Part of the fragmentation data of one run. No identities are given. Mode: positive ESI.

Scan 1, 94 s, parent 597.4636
104.1075 3
184.0731 11
459.2498 2
478.3294 6
496.3404 100
497.3471 4
498.3451 5
513.1919 2
518.3192 2
535.2958 2
537.2993 2
597.4667 11

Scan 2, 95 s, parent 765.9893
104.1075 2
459.2473 23
518.3214 100
519.3254 1
765.9890 26

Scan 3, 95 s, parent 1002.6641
184.0710 1
459.2462 1
478.3339 1
496.3397 9
510.3599 1
518.3235 5
754.9901 1
991.6743 28
1002.6578 100

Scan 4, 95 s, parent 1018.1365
104.1087 1
184.0731 5
478.3283 2
496.3405 12
504.3458 1
510.3551 1
518.3163 1
522.3535 9
625.4671 1
770.4650 1
955.4893 1
1018.1365 100

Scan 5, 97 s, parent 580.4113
104.1075 2
184.0733 21
497.3446 2
504.3459 5
522.3562 100

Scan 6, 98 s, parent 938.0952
104.1081 5
459.2407 6
475.2091 1
496.3331 3
496.3648 1
518.3177 33
519.3394 1
534.2996 4
683.3582 2
773.9435 3
773.9853 4
845.4162 2
926.5018 1
926.5274 3
926.5662 2
938.0935 100

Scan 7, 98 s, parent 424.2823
89.0607 14
133.0858 21
151.0964 3
155.0102 3
177.1119 6
195.1223 3
239.1488 100
253.2562 1
407.2584 9
407.3381 47
424.2841 3

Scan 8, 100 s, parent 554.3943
104.1068 3
184.0733 13
478.3298 8
496.3410 100
554.3957 13

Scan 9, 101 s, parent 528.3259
104.1081 11
161.0192 3
162.9458 3
184.0722 2
240.1041 2
321.2092 2
339.2910 4
345.3026 2
346.9641 1
425.2668 3
457.2047 4
468.1759 2
469.2896 45
478.3247 7
498.7838 6
504.2718 2
504.3433 7
528.3240 100

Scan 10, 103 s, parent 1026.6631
104.1088 4
485.2687 6
518.3243 15
522.3565 13
523.3598 14
524.3661 9
532.3386 3
544.3417 27
545.3441 6
560.3038 5
561.3016 3
863.4205 3
964.5338 3
966.4709 4
966.4942 3
966.5441 4
1013.6694 8
1026.6611 100

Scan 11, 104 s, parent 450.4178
59.0631 2
88.1131 74
91.0568 1
155.0716 1
239.1429 2
244.9913 1
283.1597 1
330.2198 1
390.2628 1
415.3264 4
432.2143 1
432.8910 1
433.1558 18
433.2013 4
433.2143 2
433.2244 2
433.2343 1
450.4159 100

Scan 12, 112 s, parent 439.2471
135.0797 2
207.0992 2
263.1295 1
319.1949 100
320.1946 2
337.2054 1
379.2177 18
439.2496 21

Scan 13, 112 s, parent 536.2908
104.1083 1
117.0104 2
119.0858 2
147.0193 2
165.0295 4
183.0410 10
184.0725 14
229.0029 30
379.1070 7
398.1916 2
417.1549 1
435.1710 100
477.2269 2
491.2302 24
518.3405 1
518.3609 2
519.2708 4
536.2942 28

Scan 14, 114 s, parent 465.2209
119.0857 10
131.0854 4
147.0195 6
167.0605 5
195.0463 4
197.0725 8
213.0551 15
220.1273 27
223.1494 7
225.0678 5
235.1489 100
237.1647 25
259.0140 31
281.1117 9
313.1364 12
331.1452 53
405.1899 4
409.1114 6

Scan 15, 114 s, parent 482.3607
86.0982 1
89.0611 8
104.1079 9
124.9998 1
133.0860 14
177.1130 7
184.0726 5
195.1229 2
221.1423 1
235.1478 5
237.1629 1
239.1497 2
283.1758 65
331.1454 4
464.3490 1
465.2219 4
465.3797 20
482.3666 100

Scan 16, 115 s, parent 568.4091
104.1072 3
184.0736 13
492.3447 8
510.3566 100
568.4105 14

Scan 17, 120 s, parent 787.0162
104.1060 2
473.2603 22
510.3572 2
511.3606 2
532.3371 100
533.3336 3
787.0107 27

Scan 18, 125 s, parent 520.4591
100.1121 16
104.1056 6
133.0644 3
175.0147 3
184.0732 35
227.0456 3
239.1505 4
257.0587 7
258.1121 3
283.1097 3
313.1218 21
369.1814 4
433.1520 4
447.1934 41
502.3275 7
502.3537 3
503.2564 100
520.4588 98

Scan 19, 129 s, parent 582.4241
184.0733 37
506.3610 4
524.3722 100
582.4255 16

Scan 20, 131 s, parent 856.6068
326.3429 100
546.3497 4
553.2605 3
554.2648 2
562.3287 2
562.3550 1
600.2928 4
728.4097 1
818.5650 2
820.5474 2
856.6036 30

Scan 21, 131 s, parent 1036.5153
119.0856 3
133.0650 1
263.1287 2
307.1216 1
397.2036 6
411.1819 4
487.2905 1
489.2145 2
531.2750 100
546.3541 7
547.2701 4
547.3538 8
548.3020 43
548.3575 5
1036.5095 49

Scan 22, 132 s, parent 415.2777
119.0855 1
295.1952 100
313.2055 3
355.2166 15
355.2507 5
415.2803 21

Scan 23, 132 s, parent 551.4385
119.0854 8
120.0892 5
133.0638 2
134.0694 2
135.0796 2
184.0730 10
185.0742 2
237.1619 2
265.1346 2
295.1947 100
313.2056 3
400.2150 2
414.1965 2
491.2021 2
506.3584 2
533.4006 2
534.2858 55
551.4349 78

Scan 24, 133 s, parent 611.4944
184.0740 20
295.1944 100
313.2048 3
355.2193 4
506.3583 5
524.3727 86
551.4335 95
593.2758 1

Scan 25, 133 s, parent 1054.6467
184.0729 4
506.3610 2
524.3719 100
530.3828 1
531.3864 1
1054.6371 12

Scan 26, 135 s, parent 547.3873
86.0980 1
104.1076 9
105.1108 2
146.9812 9
341.3062 3
342.3094 12
444.2589 1
487.2808 18
488.2845 100
545.6179 2

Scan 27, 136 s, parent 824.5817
104.1069 1
465.2362 12
487.2791 11
509.2573 1
524.3527 1
525.3751 1
530.3772 1
546.3524 53
568.3322 6
568.3805 1
824.5747 100

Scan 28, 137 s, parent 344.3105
58.0678 3
88.1102 2
98.9854 14
152.0634 3
153.0705 5
174.9936 10
177.1211 2
215.0271 4
228.0965 1
233.0359 2
251.0042 12
251.0473 3
268.3043 13
327.0088 23
327.0800 75
327.2063 4
327.2774 2
344.3100 100

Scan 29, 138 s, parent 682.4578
104.1071 3
447.2179 1
459.2186 1
506.2903 2
524.3745 1
554.3349 20
562.3220 6
605.1951 1
622.2679 1
622.3364 100
664.2486 3

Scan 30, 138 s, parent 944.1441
104.1073 8
487.2772 12
546.3517 65
546.3856 7
547.3506 7
562.3189 2
786.4788 4
803.0112 5
816.0207 26
816.0466 4
884.3304 1
920.9194 1
938.5772 4
941.1323 5
944.1316 100

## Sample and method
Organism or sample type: Rattus norvegicus
Study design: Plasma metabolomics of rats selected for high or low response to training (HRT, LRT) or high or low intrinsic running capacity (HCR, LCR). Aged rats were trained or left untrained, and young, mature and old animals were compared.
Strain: low capacity runner (LCR)
Material: plasma
Method: RP LC-QTOF
Time: 126 week of age
Treatment: untrained control
Sex: Male
Dataset: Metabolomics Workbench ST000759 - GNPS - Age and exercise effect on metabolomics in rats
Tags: Metabolomics Workbench, ST000759, MS analysis
